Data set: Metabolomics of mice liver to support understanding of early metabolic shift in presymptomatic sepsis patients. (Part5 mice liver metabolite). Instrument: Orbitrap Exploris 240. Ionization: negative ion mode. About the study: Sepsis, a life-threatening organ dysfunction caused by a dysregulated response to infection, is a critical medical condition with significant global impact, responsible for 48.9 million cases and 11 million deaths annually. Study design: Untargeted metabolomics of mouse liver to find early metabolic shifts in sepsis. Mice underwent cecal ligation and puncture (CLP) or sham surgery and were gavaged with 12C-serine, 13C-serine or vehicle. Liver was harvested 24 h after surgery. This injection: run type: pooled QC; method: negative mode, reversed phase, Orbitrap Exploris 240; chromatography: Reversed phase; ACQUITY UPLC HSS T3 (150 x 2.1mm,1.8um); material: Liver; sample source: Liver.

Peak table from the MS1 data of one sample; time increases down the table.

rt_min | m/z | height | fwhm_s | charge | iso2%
6.53 | 364.188 | 6.8e4 | 3 | - | -
6.53 | 331.940 | 5.9e4 | 3 | - | -
6.53 | 412.019 | 5.8e4 | 3 | - | -
6.53 | 508.995 | 5.6e4 | 3 | - | -
6.53 | 355.033 | 5.3e4 | 3 | - | -
6.53 | 404.068 | 5.0e4 | 3 | - | -
6.53 | 390.170 | 4.8e4 | 3 | - | -
6.53 | 865.911 | 4.6e4 | 3 | 2 | -
6.53 | 625.230 | 4.4e4 | 4 | - | -
6.53 | 471.208 | 3.5e4 | 8 | - | -
6.54 | 489.236 | 2.0e5 | 3 | - | -
6.54 | 358.198 | 2.0e5 | 3 | - | -
6.54 | 188.093 | 8.9e4 | 3 | - | -
6.54 | 598.235 | 6.2e4 | 3 | - | -
6.54 | 478.181 | 6.0e4 | 4 | - | -
6.54 | 341.968 | 5.7e4 | 3 | - | -
6.54 | 137.024 | 5.6e4 | 3 | - | -
6.54 | 785.899 | 5.6e4 | 3 | - | -
6.54 | 710.378 | 5.1e4 | 3 | - | -
6.54 | 440.035 | 4.8e4 | 3 | - | -
6.54 | 671.344 | 4.1e4 | 5 | - | -
6.55 | 419.197 | 1.8e5 | 2 | - | -
6.55 | 385.246 | 1.5e5 | 5 | 1 | -
6.55 | 457.191 | 6.3e4 | 3 | - | -
6.55 | 535.203 | 6.1e4 | 3 | - | -
6.55 | 533.191 | 5.9e4 | 3 | - | -
6.55 | 407.207 | 4.2e4 | 4 | - | -
6.57 | 343.198 | 2.5e5 | 4 | - | -
6.57 | 780.917 | 1.2e5 | 3 | 2 | -
6.57 | 600.287 | 9.1e4 | 3 | - | -
6.57 | 549.290 | 4.3e4 | 3 | - | -
6.58 | 330.204 | 2.0e5 | 3 | - | -
6.58 | 710.335 | 1.5e5 | 3 | - | -
6.58 | 632.318 | 1.2e5 | 3 | - | -
6.58 | 444.196 | 1.0e5 | 3 | - | -
6.58 | 779.389 | 1.0e5 | 3 | 2 | -
6.58 | 642.347 | 1.0e5 | 3 | - | -
6.58 | 659.338 | 8.8e4 | 3 | - | -
6.58 | 472.278 | 6.3e4 | 3 | - | -
6.59 | 316.188 | 2.0e5 | 3 | - | -
6.59 | 599.198 | 1.9e5 | 3 | - | -
6.59 | 931.453 | 1.5e5 | 3 | 1 | -
6.59 | 548.200 | 9.9e4 | 3 | - | -
6.59 | 514.300 | 9.5e4 | 3 | - | -
6.59 | 531.210 | 9.1e4 | 3 | - | -
6.59 | 521.181 | 8.1e4 | 3 | - | -
6.59 | 187.007 | 6.9e4 | 3 | - | -
6.59 | 874.429 | 6.1e4 | 3 | - | -
6.59 | 485.204 | 5.3e4 | 2 | - | -
6.59 | 422.194 | 5.0e4 | 3 | - | -
6.59 | 472.058 | 4.8e4 | 3 | - | -
6.60 | 357.164 | 2.3e5 | 3 | - | -
6.60 | 586.268 | 2.2e5 | 3 | - | -
6.60 | 343.096 | 2.0e5 | 3 | - | -
6.60 | 333.068 | 1.7e5 | 3 | - | -
6.60 | 311.159 | 1.6e5 | 3 | - | -
6.60 | 369.044 | 1.4e5 | 3 | - | -
6.60 | 368.036 | 1.1e5 | 3 | - | -
6.60 | 576.239 | 1.0e5 | 3 | 1 | -
6.60 | 379.146 | 9.1e4 | 3 | - | -
6.60 | 370.033 | 9.0e4 | 3 | - | -
6.60 | 342.088 | 8.4e4 | 3 | - | -
6.60 | 411.084 | 8.1e4 | 3 | - | -
6.60 | 371.041 | 7.9e4 | 3 | - | -
6.60 | 489.027 | 7.9e4 | 3 | - | -
6.60 | 386.099 | 7.6e4 | 3 | - | -
6.60 | 335.065 | 7.4e4 | 3 | - | -
6.60 | 345.096 | 7.1e4 | 3 | - | -
6.60 | 392.050 | 7.0e4 | 3 | - | -
6.60 | 401.071 | 6.3e4 | 3 | - | -
6.60 | 470.310 | 5.7e4 | 3 | - | -
6.60 | 384.099 | 5.3e4 | 3 | - | -
6.60 | 456.081 | 5.0e4 | 3 | - | -
6.60 | 376.070 | 3.7e4 | 3 | - | -
6.61 | 634.333 | 2.5e5 | 3 | 2 | -
6.61 | 414.186 | 1.2e5 | 3 | - | -
6.61 | 644.305 | 1.1e5 | 3 | - | -
6.61 | 286.177 | 9.6e4 | 3 | - | -
6.61 | 530.187 | 8.7e4 | 3 | - | -
6.61 | 370.154 | 6.5e4 | 4 | - | -
6.61 | 448.170 | 6.4e4 | 3 | - | -
6.61 | 334.177 | 6.3e4 | 5 | - | -
6.61 | 458.211 | 5.6e4 | 4 | - | -
6.61 | 380.183 | 4.7e4 | 6 | - | -
6.61 | 380.195 | 4.3e4 | 6 | - | -
6.62 | 366.146 | 2.5e5 | 5 | - | -
6.62 | 371.266 | 1.5e5 | 3 | 1 | -
6.62 | 480.139 | 7.1e4 | 3 | - | -
6.62 | 501.247 | 6.2e4 | 3 | - | -
6.62 | 407.193 | 5.1e4 | 3 | - | -
6.62 | 799.432 | 4.6e4 | 2 | - | -
6.63 | 399.273 | 1.9e5 | 3 | - | -
6.63 | 680.817 | 8.6e4 | 3 | - | -
6.63 | 378.203 | 4.4e4 | 3 | - | -
6.63 | 348.193 | 4.2e4 | 5 | - | -
6.63 | 271.929 | 4.1e4 | 9 | - | -
6.64 | 489.124 | 1.2e5 | 3 | 1 | -
6.64 | 525.341 | 7.5e4 | 3 | - | -
6.64 | 357.214 | 4.4e4 | 3 | - | -
6.65 | 334.123 | 2.0e5 | 2 | 1 | -
6.65 | 326.209 | 1.7e5 | 3 | - | -
6.65 | 865.520 | 8.8e4 | 3 | - | -
6.65 | 421.137 | 8.3e4 | 3 | - | -
6.65 | 421.209 | 8.1e4 | 3 | - | -
6.65 | 279.084 | 7.0e4 | 3 | - | -
6.65 | 440.202 | 6.2e4 | 3 | - | -
6.65 | 474.171 | 5.8e4 | 4 | - | -
6.65 | 857.957 | 5.2e4 | 3 | 2 | -
6.66 | 897.452 | 1.4e5 | 3 | 2 | -
6.66 | 430.181 | 1.2e5 | 5 | - | -
6.66 | 314.209 | 1.2e5 | 5 | - | -
6.66 | 360.214 | 1.2e5 | 3 | - | -
6.66 | 371.230 | 1.1e5 | 3 | - | -
6.66 | 328.224 | 1.1e5 | 3 | - | -
6.66 | 428.202 | 1.0e5 | 3 | - | -
6.66 | 350.185 | 9.7e4 | 5 | - | -
6.66 | 159.066 | 7.3e4 | 3 | - | -
6.66 | 485.223 | 7.0e4 | 5 | - | -
6.66 | 514.325 | 6.8e4 | 3 | - | -
6.66 | 905.460 | 6.3e4 | 3 | - | -
6.66 | 443.251 | 6.0e4 | 3 | - | -
6.68 | 575.266 | 1.5e5 | 3 | 2 | -
6.68 | 344.182 | 1.3e5 | 4 | - | -
6.68 | 373.188 | 6.7e4 | 3 | - | -
6.68 | 456.283 | 6.5e4 | 3 | - | -
6.68 | 429.235 | 6.4e4 | 4 | - | -
6.68 | 390.203 | 6.4e4 | 3 | - | -
6.68 | 241.119 | 5.2e4 | 5 | - | -
6.69 | 333.068 | 2.4e5 | 3 | - | -
6.69 | 885.487 | 2.3e5 | 3 | 1 | -
6.69 | 311.159 | 2.3e5 | 3 | - | -
6.69 | 369.044 | 1.5e5 | 3 | - | -
6.69 | 379.146 | 1.4e5 | 3 | - | -
6.69 | 368.036 | 1.4e5 | 3 | - | -
6.69 | 345.096 | 1.2e5 | 2 | - | -
6.69 | 371.040 | 1.2e5 | 3 | - | -
6.69 | 342.088 | 1.1e5 | 2 | - | -
6.69 | 411.084 | 1.1e5 | 3 | - | -
6.69 | 386.098 | 9.7e4 | 3 | - | -
6.69 | 548.270 | 9.2e4 | 3 | - | -
6.69 | 392.183 | 9.1e4 | 5 | - | -
6.69 | 335.065 | 8.9e4 | 2 | - | -
6.69 | 489.027 | 8.4e4 | 3 | - | -
6.69 | 359.140 | 7.5e4 | 2 | - | -
6.69 | 370.033 | 7.4e4 | 3 | - | -
6.69 | 638.279 | 7.1e4 | 3 | - | -
6.69 | 784.442 | 7.1e4 | 2 | - | -
6.69 | 558.388 | 7.0e4 | 3 | - | -
6.69 | 328.149 | 6.8e4 | 3 | - | -
6.69 | 112.988 | 6.8e4 | 9 | - | -
6.69 | 244.168 | 6.3e4 | 3 | - | -
6.69 | 456.080 | 5.3e4 | 3 | - | -
6.69 | 670.813 | 5.2e4 | 2 | - | -
6.70 | 619.307 | 1.3e5 | 3 | - | -
6.70 | 487.109 | 1.3e5 | 3 | - | -
6.70 | 364.188 | 9.3e4 | 3 | - | -
6.70 | 409.091 | 9.0e4 | 3 | - | -
6.70 | 373.115 | 8.6e4 | 2 | - | -
6.70 | 701.892 | 8.2e4 | 3 | 2 | -
6.70 | 419.121 | 6.1e4 | 3 | - | -
6.70 | 699.864 | 5.5e4 | 2 | 2 | -
6.70 | 283.084 | 5.3e4 | 3 | - | -
6.70 | 394.199 | 4.6e4 | 3 | - | -
6.71 | 472.173 | 2.1e5 | 3 | - | -
6.71 | 759.405 | 1.6e5 | 3 | 1 | -
6.71 | 366.180 | 1.4e5 | 3 | - | -
6.71 | 503.180 | 1.2e5 | 3 | - | -
6.71 | 286.177 | 1.0e5 | 3 | - | -
6.71 | 657.845 | 9.6e4 | 3 | 2 | -
6.71 | 393.199 | 9.1e4 | 3 | - | -
6.71 | 440.034 | 6.5e4 | 3 | - | -
6.71 | 389.186 | 5.1e4 | 3 | - | -
6.71 | 425.163 | 5.0e4 | 3 | - | -
6.71 | 426.168 | 3.9e4 | 5 | - | -
6.71 | 641.343 | 3.6e4 | 3 | - | -
6.71 | 421.176 | 3.5e4 | 3 | - | -
6.72 | 513.254 | 1.2e5 | 3 | - | -
6.72 | 521.335 | 4.4e4 | 5 | - | -
6.72 | 841.451 | 4.2e4 | 3 | - | -
6.72 | 537.164 | 4.0e4 | 3 | - | -
6.72 | 549.269 | 3.5e4 | 4 | - | -
6.73 | 529.212 | 1.2e5 | 2 | - | -
6.73 | 405.251 | 9.5e4 | 3 | - | -
6.73 | 415.220 | 7.4e4 | 3 | - | -
6.73 | 332.165 | 6.4e4 | 6 | - | -
6.73 | 479.299 | 6.3e4 | 3 | - | -
6.73 | 406.235 | 6.2e4 | 7 | - | -
6.73 | 478.214 | 3.6e4 | 3 | - | -
6.74 | 371.230 | 1.4e5 | 3 | - | -
6.74 | 350.172 | 1.2e5 | 3 | - | -
6.74 | 225.008 | 9.3e4 | 8 | - | -
6.74 | 341.935 | 4.0e4 | 6 | - | -
6.74 | 514.179 | 3.9e4 | 3 | - | -
6.75 | 487.161 | 1.1e5 | 3 | - | -
6.75 | 121.029 | 1.1e5 | 4 | - | -
6.75 | 452.238 | 9.6e4 | 3 | - | -
6.75 | 374.222 | 9.0e4 | 3 | - | -
6.75 | 334.177 | 8.7e4 | 3 | - | -
6.75 | 401.241 | 8.5e4 | 3 | - | -
6.75 | 753.882 | 7.4e4 | 3 | 2 | -
6.75 | 565.177 | 6.5e4 | 3 | - | -
6.75 | 384.250 | 6.3e4 | 3 | - | -
6.75 | 158.082 | 4.4e4 | 5 | - | -
6.75 | 300.136 | 3.7e4 | 4 | - | -
6.75 | 413.240 | 3.5e4 | 3 | - | -
6.76 | 521.299 | 2.5e5 | 3 | - | -
6.76 | 357.128 | 2.3e5 | 3 | - | -
6.76 | 879.446 | 1.2e5 | 3 | 1 | -
6.76 | 207.012 | 8.9e4 | 3 | - | -
6.76 | 320.161 | 8.8e4 | 3 | - | -
6.76 | 641.313 | 4.3e4 | 3 | - | -
6.78 | 412.050 | 2.5e5 | 3 | - | -
6.78 | 391.149 | 1.9e5 | 3 | - | -
6.78 | 377.080 | 1.5e5 | 3 | - | -
6.78 | 345.143 | 1.3e5 | 3 | - | -
6.78 | 360.193 | 1.2e5 | 5 | - | -
6.78 | 367.052 | 1.1e5 | 3 | - | -
6.78 | 307.130 | 9.9e4 | 2 | - | -
6.78 | 413.131 | 8.8e4 | 3 | - | -
6.78 | 403.028 | 7.5e4 | 4 | - | -
6.78 | 784.441 | 7.5e4 | 3 | - | -
6.78 | 372.214 | 7.0e4 | 3 | - | -
6.78 | 168.989 | 6.8e4 | 3 | - | -
6.78 | 379.081 | 5.8e4 | 3 | - | -
6.78 | 523.011 | 4.4e4 | 2 | - | -
6.79 | 822.484 | 2.0e5 | 3 | 2 | -
6.79 | 159.066 | 1.1e5 | 3 | - | -
6.79 | 472.242 | 9.6e4 | 3 | - | -
6.79 | 115.076 | 7.2e4 | 3 | - | -
6.79 | 677.424 | 5.4e4 | 2 | - | -
6.80 | 469.190 | 2.1e5 | 3 | - | -
6.80 | 433.213 | 2.0e5 | 3 | - | -
6.80 | 496.209 | 1.4e5 | 3 | - | -
6.80 | 344.219 | 1.1e5 | 3 | - | -
6.80 | 479.218 | 8.3e4 | 3 | - | -
6.80 | 314.172 | 8.3e4 | 3 | - | -
6.80 | 471.186 | 8.0e4 | 3 | - | -
6.80 | 766.413 | 5.7e4 | 3 | 2 | -
6.80 | 321.095 | 5.7e4 | 3 | - | -
6.80 | 903.971 | 4.3e4 | 3 | - | -
6.81 | 462.257 | 2.0e5 | 3 | - | -
6.81 | 445.267 | 2.0e5 | 3 | - | -
6.81 | 399.261 | 1.8e5 | 3 | - | -
6.81 | 486.293 | 1.2e5 | 3 | - | -
6.81 | 492.196 | 1.1e5 | 3 | 1 | -
6.81 | 304.130 | 6.3e4 | 3 | - | -
6.81 | 390.171 | 5.7e4 | 4 | - | -
6.81 | 458.244 | 5.2e4 | 3 | - | -
6.81 | 179.035 | 4.4e4 | 3 | - | -
6.81 | 638.313 | 4.3e4 | 3 | - | -
6.81 | 192.067 | 3.5e4 | 3 | - | -
6.82 | 845.453 | 2.5e5 | 3 | 2 | -
6.82 | 392.219 | 1.3e5 | 3 | - | -
6.82 | 364.201 | 1.2e5 | 3 | - | -
6.82 | 362.175 | 1.1e5 | 3 | - | -
6.82 | 293.114 | 9.5e4 | 3 | - | -
6.82 | 558.315 | 8.6e4 | 3 | - | -
6.82 | 600.287 | 6.5e4 | 4 | - | -
6.82 | 378.167 | 5.7e4 | 3 | - | -
6.82 | 498.294 | 5.4e4 | 3 | - | -
6.82 | 461.089 | 5.3e4 | 2 | - | -
6.82 | 522.270 | 4.6e4 | 3 | - | -
6.82 | 465.185 | 4.5e4 | 3 | - | -
6.83 | 503.252 | 9.9e4 | 3 | - | -
6.83 | 606.387 | 8.7e4 | 3 | - | -
6.83 | 837.458 | 6.2e4 | 4 | 2 | -
6.83 | 726.317 | 5.8e4 | 3 | - | -
6.83 | 271.065 | 4.9e4 | 3 | - | -
6.84 | 439.235 | 1.1e5 | 3 | - | -
6.84 | 428.201 | 1.0e5 | 3 | - | -
6.84 | 367.052 | 1.0e5 | 5 | - | -
6.84 | 545.226 | 8.8e4 | 3 | - | -
6.84 | 592.372 | 7.9e4 | 2 | - | -
6.84 | 236.979 | 7.2e4 | 5 | - | -
6.84 | 543.316 | 5.0e4 | 3 | - | -
6.84 | 606.304 | 4.7e4 | 4 | - | -
6.84 | 431.233 | 4.4e4 | 6 | - | -
6.84 | 331.036 | 4.1e4 | 3 | - | -
6.84 | 276.010 | 3.6e4 | 2 | - | -
6.85 | 629.803 | 2.5e5 | 3 | 2 | -
6.85 | 391.149 | 2.3e5 | 4 | - | -
6.85 | 499.239 | 1.7e5 | 3 | - | -
6.85 | 230.140 | 1.7e5 | 3 | - | -
6.85 | 377.080 | 1.5e5 | 5 | 1 | -
6.85 | 345.143 | 1.4e5 | 4 | - | -
6.85 | 852.461 | 1.1e5 | 3 | 2 | -
6.85 | 421.223 | 1.0e5 | 3 | - | -
6.85 | 413.131 | 9.3e4 | 5 | - | -
6.85 | 414.185 | 7.5e4 | 3 | - | -
6.85 | 247.119 | 7.4e4 | 3 | - | -
6.85 | 313.132 | 7.3e4 | 3 | - | -
6.85 | 402.021 | 7.2e4 | 3 | - | -
6.85 | 385.246 | 6.9e4 | 3 | - | -
6.85 | 448.241 | 6.1e4 | 3 | - | -
6.85 | 431.251 | 6.1e4 | 3 | - | -
6.85 | 654.236 | 5.5e4 | 3 | - | -
6.85 | 445.068 | 5.3e4 | 6 | - | -
6.85 | 420.083 | 4.7e4 | 4 | - | -
6.85 | 405.024 | 4.4e4 | 3 | - | -
6.85 | 418.084 | 4.3e4 | 3 | - | -
6.85 | 796.371 | 4.0e4 | 4 | - | -
6.86 | 357.948 | 8.6e4 | 2 | - | -
6.86 | 415.256 | 5.3e4 | 3 | - | -
6.86 | 542.245 | 3.8e4 | 3 | - | -
6.87 | 344.219 | 1.7e5 | 3 | - | -
6.87 | 584.292 | 1.6e5 | 3 | 1 | -
6.87 | 506.276 | 1.1e5 | 3 | - | -
6.87 | 512.321 | 7.5e4 | 3 | - | -
6.87 | 470.299 | 7.0e4 | 3 | - | -
6.87 | 533.294 | 6.9e4 | 2 | - | -
6.87 | 516.304 | 6.9e4 | 3 | - | -
6.87 | 318.146 | 6.4e4 | 3 | - | -
6.87 | 529.281 | 5.5e4 | 3 | - | -
6.89 | 785.387 | 1.3e5 | 3 | - | -
6.89 | 739.844 | 1.2e5 | 3 | 2 | -
6.89 | 429.236 | 1.2e5 | 3 | - | -
6.89 | 401.220 | 1.1e5 | 2 | - | -
6.89 | 443.251 | 6.1e4 | 3 | - | -
6.89 | 405.214 | 6.1e4 | 6 | - | -
6.89 | 662.374 | 5.9e4 | 3 | - | -
6.89 | 525.255 | 4.8e4 | 3 | - | -
6.89 | 131.071 | 4.4e4 | 13 | - | -
6.89 | 217.108 | 4.4e4 | 3 | - | -
6.89 | 756.405 | 3.9e4 | 3 | 2 | -
6.90 | 477.249 | 2.1e5 | 3 | 1 | 33
6.90 | 362.208 | 1.9e5 | 3 | - | -
6.90 | 487.278 | 1.7e5 | 3 | - | -
6.90 | 371.230 | 1.7e5 | 5 | 1 | -
6.90 | 504.268 | 1.3e5 | 3 | - | -
6.90 | 420.210 | 1.1e5 | 3 | - | -
6.90 | 393.191 | 1.0e5 | 3 | 1 | -
6.90 | 425.203 | 6.4e4 | 2 | - | -
6.90 | 871.471 | 5.9e4 | 3 | 2 | -
6.90 | 476.201 | 4.2e4 | 3 | - | -
6.90 | 411.261 | 3.9e4 | 3 | - | -
6.91 | 243.135 | 2.0e5 | 3 | - | -
6.91 | 910.414 | 1.6e5 | 5 | 1 | 18
6.91 | 428.201 | 1.0e5 | 5 | - | -
6.91 | 198.114 | 9.1e4 | 3 | - | -
6.91 | 595.220 | 8.9e4 | 3 | - | -
6.91 | 279.112 | 7.1e4 | 3 | - | -
6.91 | 444.196 | 5.6e4 | 9 | - | -
6.91 | 331.207 | 3.7e4 | 9 | - | -
6.91 | 350.185 | 3.6e4 | 4 | - | -
6.92 | 300.193 | 2.6e5 | 3 | - | -
6.92 | 516.286 | 2.2e5 | 3 | - | -
6.92 | 456.063 | 1.8e5 | 3 | - | -
6.92 | 401.240 | 1.1e5 | 7 | - | -
6.92 | 642.332 | 8.5e4 | 3 | - | -
6.92 | 528.340 | 7.0e4 | 3 | - | -
6.92 | 564.319 | 6.8e4 | 3 | - | -
6.92 | 446.034 | 6.6e4 | 3 | - | -
6.92 | 568.260 | 5.9e4 | 3 | - | -
6.92 | 626.355 | 4.8e4 | 7 | - | -
6.92 | 579.280 | 4.5e4 | 3 | - | -
6.93 | 129.936 | 1.7e5 | 17 | - | -
6.93 | 474.189 | 1.7e5 | 3 | - | -
6.93 | 430.160 | 1.4e5 | 2 | - | -
6.93 | 485.221 | 9.8e4 | 5 | 1 | -
6.93 | 515.234 | 7.4e4 | 8 | - | -
6.93 | 321.044 | 7.1e4 | 3 | - | -
6.94 | 454.217 | 2.2e5 | 3 | - | -
6.94 | 729.434 | 1.1e5 | 3 | - | -
6.94 | 563.234 | 9.0e4 | 3 | - | -
6.94 | 529.250 | 8.5e4 | 3 | - | -
6.94 | 511.238 | 7.8e4 | 3 | - | -
6.94 | 547.239 | 7.6e4 | 4 | - | -
6.94 | 376.201 | 7.5e4 | 2 | - | -
6.94 | 860.488 | 6.0e4 | 3 | 2 | -
6.94 | 486.257 | 4.8e4 | 3 | - | -
6.95 | 330.204 | 2.2e5 | 5 | - | -
6.95 | 384.175 | 2.0e5 | 3 | - | -
6.95 | 274.166 | 1.5e5 | 3 | - | -
6.95 | 433.246 | 1.4e5 | 3 | 1 | -
6.95 | 406.198 | 1.3e5 | 3 | 1 | -
6.95 | 333.178 | 9.5e4 | 3 | - | -
6.95 | 406.235 | 8.4e4 | 6 | 1 | -
6.95 | 747.353 | 8.0e4 | 3 | - | -
6.95 | 876.463 | 7.8e4 | 3 | 2 | -
6.95 | 270.182 | 7.1e4 | 3 | - | -
6.95 | 306.159 | 6.3e4 | 3 | - | -
6.95 | 225.161 | 5.7e4 | 3 | - | -
6.95 | 888.506 | 5.5e4 | 3 | - | -
6.95 | 529.290 | 5.0e4 | 3 | - | -
6.95 | 465.235 | 4.9e4 | 3 | - | -
6.95 | 151.040 | 3.7e4 | 3 | - | -
6.96 | 653.801 | 8.9e4 | 3 | - | -
6.96 | 715.400 | 8.6e4 | 3 | - | -
6.96 | 444.225 | 8.3e4 | 3 | 1 | -
6.96 | 316.187 | 7.4e4 | 3 | - | -
6.96 | 201.113 | 6.1e4 | 3 | - | -
6.96 | 806.949 | 5.6e4 | 3 | 2 | -
6.97 | 527.270 | 1.6e5 | 4 | 1 | -
6.97 | 549.218 | 1.4e5 | 3 | - | -
6.97 | 392.168 | 1.4e5 | 3 | - | -
6.97 | 378.203 | 1.3e5 | 3 | - | -
6.97 | 372.214 | 1.2e5 | 6 | - | -
6.97 | 429.235 | 1.1e5 | 3 | - | -
6.97 | 459.283 | 1.0e5 | 3 | - | -
6.97 | 449.255 | 1.0e5 | 3 | - | -
